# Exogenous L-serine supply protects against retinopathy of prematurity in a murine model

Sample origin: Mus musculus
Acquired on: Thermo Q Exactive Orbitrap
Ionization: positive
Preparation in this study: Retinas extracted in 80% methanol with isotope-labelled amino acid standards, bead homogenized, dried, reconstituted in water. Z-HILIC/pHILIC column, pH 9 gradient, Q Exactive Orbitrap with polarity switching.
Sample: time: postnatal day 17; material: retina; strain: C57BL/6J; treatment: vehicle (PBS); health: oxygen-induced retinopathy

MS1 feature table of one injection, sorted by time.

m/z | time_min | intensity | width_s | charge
199.1797 | 0.16 | 2.3e5 | 13 | 1
102.0915 | 0.16 | 1.1e5 | 23 | -
123.0552 | 0.16 | 4.0e4 | 19 | -
167.1061 | 0.16 | 3.2e4 | 13 | -
74.1086 | 0.16 | 2.7e4 | 17 | -
168.1376 | 0.16 | 2.4e4 | 5 | -
237.9103 | 0.18 | 1.4e5 | 18 | 1
228.2314 | 0.18 | 4.9e4 | 45 | 1
324.8444 | 0.18 | 4.4e4 | 7 | -
192.8871 | 0.18 | 4.2e4 | 18 | -
194.8853 | 0.18 | 3.8e4 | 13 | -
206.0661 | 0.18 | 2.6e4 | 45 | -
536.1640 | 0.18 | 2.6e4 | 14 | 1
356.2896 | 0.18 | 2.5e4 | 45 | -
151.0959 | 0.18 | 2.3e4 | 14 | -
103.9553 | 0.23 | 1.4e5 | 22 | -
145.0126 | 0.23 | 3.3e4 | 6 | -
303.2155 | 0.28 | 3.8e4 | 45 | 1
190.0502 | 0.28 | 3.0e4 | 147 | -
104.0708 | 0.30 | 1.6e5 | 153 | -
107.0704 | 0.30 | 2.3e4 | 146 | -
349.0734 | 0.32 | 7.0e4 | 146 | -
224.0941 | 0.39 | 5.3e4 | 153 | -
98.0716 | 0.41 | 2.2e5 | 7 | -
137.0819 | 0.41 | 6.7e4 | 5 | -
151.0976 | 0.41 | 2.5e4 | 12 | -
123.0665 | 0.41 | 2.5e4 | 5 | -
114.1278 | 0.43 | 2.6e4 | 9 | -
281.0473 | 0.50 | 6.5e4 | 144 | -
105.9535 | 0.50 | 5.8e4 | 24 | -
268.1031 | 0.52 | 3.0e4 | 156 | -
145.0125 | 0.57 | 2.4e4 | 14 | -
144.9493 | 0.59 | 2.6e4 | 16 | -
257.2658 | 0.61 | 6.0e4 | 152 | -
112.0506 | 0.65 | 1.9e5 | 155 | -
307.0265 | 0.65 | 4.5e4 | 143 | -
144.9504 | 0.81 | 3.6e4 | 30 | -
103.9554 | 0.83 | 1.5e5 | 22 | -
250.9869 | 0.83 | 5.9e4 | 151 | -
116.0818 | 0.89 | 2.2e5 | 5 | -
89.0713 | 0.89 | 2.1e5 | 5 | -
126.0660 | 0.89 | 2.1e5 | 5 | -
125.0708 | 0.89 | 2.0e5 | 159 | -
115.0866 | 0.89 | 1.9e5 | 5 | -
127.0864 | 0.89 | 1.9e5 | 5 | -
154.0970 | 0.89 | 1.8e5 | 5 | -
155.0922 | 0.89 | 1.7e5 | 5 | -
85.0765 | 0.89 | 1.7e5 | 7 | -
151.0974 | 0.89 | 1.7e5 | 5 | -
103.0868 | 0.89 | 1.7e5 | 5 | -
141.0767 | 0.89 | 1.6e5 | 5 | -
100.0508 | 0.89 | 1.6e5 | 5 | -
131.0812 | 0.89 | 1.5e5 | 5 | -
156.0763 | 0.89 | 1.5e5 | 5 | -
75.0558 | 0.89 | 1.4e5 | 5 | -
103.0504 | 0.89 | 1.4e5 | 5 | -
88.0510 | 0.89 | 1.3e5 | 144 | -
136.0866 | 0.89 | 1.3e5 | 5 | -
152.0813 | 0.89 | 1.3e5 | 5 | -
139.0975 | 0.89 | 1.3e5 | 5 | -
125.0820 | 0.89 | 1.3e5 | 5 | -
144.0764 | 0.89 | 1.2e5 | 5 | -
138.0658 | 0.89 | 1.2e5 | 5 | -
170.0918 | 0.89 | 1.2e5 | 5 | -
130.0609 | 0.89 | 1.2e5 | 5 | -
167.0922 | 0.89 | 1.1e5 | 5 | -
91.0506 | 0.89 | 1.1e5 | 5 | -
95.0607 | 0.89 | 1.0e5 | 5 | -
142.0971 | 0.89 | 1.0e5 | 5 | -
85.0401 | 0.89 | 9.6e4 | 21 | -
158.0918 | 0.89 | 9.0e4 | 9 | -
166.0970 | 0.89 | 8.7e4 | 15 | -
153.0766 | 0.89 | 8.5e4 | 5 | -
129.0656 | 0.89 | 8.4e4 | 5 | -
111.0554 | 0.89 | 8.3e4 | 9 | -
123.0664 | 0.89 | 8.3e4 | 5 | -
169.1078 | 0.89 | 8.0e4 | 9 | -
179.0921 | 0.89 | 8.0e4 | 5 | -
145.0967 | 0.89 | 7.9e4 | 7 | -
99.0668 | 0.89 | 7.7e4 | 5 | -
142.0608 | 0.89 | 7.6e4 | 5 | -
126.1024 | 0.89 | 7.4e4 | 7 | -
138.1022 | 0.89 | 7.1e4 | 5 | -
181.1077 | 0.89 | 6.8e4 | 7 | -
163.0973 | 0.89 | 6.3e4 | 5 | -
99.0919 | 0.89 | 6.1e4 | 5 | -
111.0918 | 0.89 | 6.0e4 | 5 | -
149.0817 | 0.89 | 5.8e4 | 5 | -
143.0812 | 0.89 | 5.8e4 | 5 | -
89.0349 | 0.89 | 5.7e4 | 5 | -
193.1077 | 0.89 | 5.3e4 | 5 | -
115.0502 | 0.89 | 5.3e4 | 5 | -
171.0870 | 0.89 | 5.2e4 | 8 | -
100.0396 | 0.89 | 5.2e4 | 5 | -
183.0869 | 0.89 | 5.1e4 | 11 | -
165.1130 | 0.89 | 5.1e4 | 166 | -
168.1125 | 0.89 | 5.1e4 | 5 | -
165.0766 | 0.89 | 4.9e4 | 5 | -
109.0762 | 0.89 | 4.8e4 | 8 | -
197.1025 | 0.89 | 4.8e4 | 7 | -
96.0560 | 0.89 | 4.8e4 | 5 | -
127.0612 | 0.89 | 4.5e4 | 7 | -
141.0655 | 0.89 | 4.5e4 | 5 | -
127.0500 | 0.89 | 4.4e4 | 5 | -
129.1021 | 0.89 | 4.1e4 | 5 | -
184.1074 | 0.89 | 4.1e4 | 5 | -
108.0558 | 0.89 | 4.0e4 | 12 | -
164.0925 | 0.89 | 4.0e4 | 8 | -
150.1021 | 0.89 | 3.9e4 | 7 | -
169.0715 | 0.89 | 3.9e4 | 5 | -
195.0869 | 0.89 | 3.8e4 | 5 | -
147.0759 | 0.89 | 3.6e4 | 12 | -
139.0611 | 0.89 | 3.6e4 | 5 | -
157.0715 | 0.89 | 3.4e4 | 9 | -
168.0762 | 0.89 | 3.3e4 | 8 | -
139.0862 | 0.89 | 3.2e4 | 5 | -
172.0710 | 0.89 | 3.2e4 | 5 | -
114.0550 | 0.89 | 3.1e4 | 5 | -
141.1019 | 0.89 | 2.9e4 | 5 | -
175.0972 | 0.89 | 2.9e4 | 7 | -
148.0865 | 0.89 | 2.9e4 | 5 | -
155.0810 | 0.89 | 2.8e4 | 5 | -
182.0918 | 0.89 | 2.8e4 | 11 | -
111.0666 | 0.89 | 2.7e4 | 5 | -
154.0606 | 0.89 | 2.6e4 | 7 | -
191.0919 | 0.89 | 2.4e4 | 8 | -
134.0711 | 0.89 | 2.3e4 | 39 | -
164.0813 | 0.89 | 2.3e4 | 5 | -
180.0873 | 0.89 | 2.3e4 | 9 | -
176.0924 | 0.89 | 2.3e4 | 9 | -
105.9535 | 0.94 | 5.8e4 | 8 | -
145.0134 | 0.98 | 4.0e4 | 42 | -
103.9554 | 1.01 | 1.6e5 | 17 | -
263.0368 | 1.01 | 3.3e4 | 141 | -
105.9536 | 1.05 | 6.5e4 | 10 | -
194.1533 | 1.05 | 3.2e4 | 170 | -
74.0606 | 1.11 | 1.8e5 | 160 | 1
145.0142 | 1.11 | 3.4e4 | 6 | -
144.9506 | 1.14 | 3.9e4 | 6 | -
137.0819 | 1.20 | 1.3e5 | 5 | -
151.0975 | 1.20 | 6.4e4 | 5 | -
81.0452 | 1.27 | 7.0e4 | 172 | -
144.9510 | 1.38 | 3.3e4 | 8 | -
144.9499 | 1.49 | 3.8e4 | 17 | -
105.9535 | 1.58 | 6.5e4 | 19 | -
75.0558 | 1.62 | 1.4e5 | 5 | -
87.0557 | 1.62 | 1.2e5 | 5 | -
102.0664 | 1.62 | 1.0e5 | 5 | -
117.0659 | 1.62 | 8.0e4 | 5 | -
89.0713 | 1.62 | 7.7e4 | 5 | -
128.0816 | 1.62 | 6.5e4 | 5 | -
103.0868 | 1.62 | 4.8e4 | 5 | -
116.0819 | 1.62 | 4.6e4 | 5 | -
91.0506 | 1.62 | 4.2e4 | 5 | -
131.0812 | 1.62 | 3.7e4 | 5 | -
103.0504 | 1.62 | 3.4e4 | 5 | -
89.0349 | 1.62 | 3.3e4 | 5 | -
144.0765 | 1.62 | 3.3e4 | 5 | -
139.0975 | 1.62 | 2.9e4 | 5 | -
145.0968 | 1.62 | 2.3e4 | 5 | -
72.0449 | 1.62 | 2.2e4 | 79 | -
103.9554 | 1.69 | 1.6e5 | 32 | -
144.9507 | 1.82 | 3.6e4 | 15 | -
103.9554 | 1.87 | 1.6e5 | 5 | -
145.0138 | 1.87 | 4.0e4 | 10 | -
105.9536 | 1.91 | 6.3e4 | 18 | -
123.9643 | 1.98 | 4.4e4 | 146 | -
103.9554 | 2.06 | 1.6e5 | 15 | -
144.9507 | 2.06 | 3.9e4 | 12 | -
147.9832 | 2.09 | 8.2e4 | 159 | -
267.0341 | 2.09 | 2.4e4 | 146 | -
151.1226 | 2.11 | 2.7e4 | 158 | -
145.0137 | 2.13 | 3.9e4 | 12 | -
97.0763 | 2.15 | 2.4e5 | 5 | -
140.0815 | 2.15 | 2.1e5 | 5 | -
84.0561 | 2.15 | 1.9e5 | 7 | -
110.0714 | 2.15 | 1.7e5 | 8 | -
87.0557 | 2.15 | 1.6e5 | 5 | -
75.0558 | 2.15 | 1.6e5 | 5 | -
113.0710 | 2.15 | 1.4e5 | 5 | -
102.0664 | 2.15 | 1.3e5 | 5 | -
137.0818 | 2.15 | 1.3e5 | 5 | -
117.0658 | 2.15 | 1.2e5 | 5 | -
128.0816 | 2.15 | 9.3e4 | 5 | -
89.0713 | 2.15 | 9.1e4 | 5 | -
126.0660 | 2.15 | 8.4e4 | 5 | -
116.0818 | 2.15 | 8.0e4 | 5 | -
115.0866 | 2.15 | 7.3e4 | 5 | -
151.0974 | 2.15 | 7.2e4 | 5 | -
103.0868 | 2.15 | 7.1e4 | 5 | -
154.0969 | 2.15 | 6.7e4 | 5 | -
155.0922 | 2.15 | 6.3e4 | 5 | -
141.0768 | 2.15 | 6.2e4 | 5 | -
156.0763 | 2.15 | 5.7e4 | 5 | -
142.0972 | 2.15 | 5.5e4 | 5 | -
131.0812 | 2.15 | 5.1e4 | 5 | -
139.0975 | 2.15 | 5.0e4 | 5 | -
170.0919 | 2.15 | 4.6e4 | 5 | -
144.0764 | 2.15 | 4.3e4 | 8 | -
87.0921 | 2.15 | 4.2e4 | 8 | -
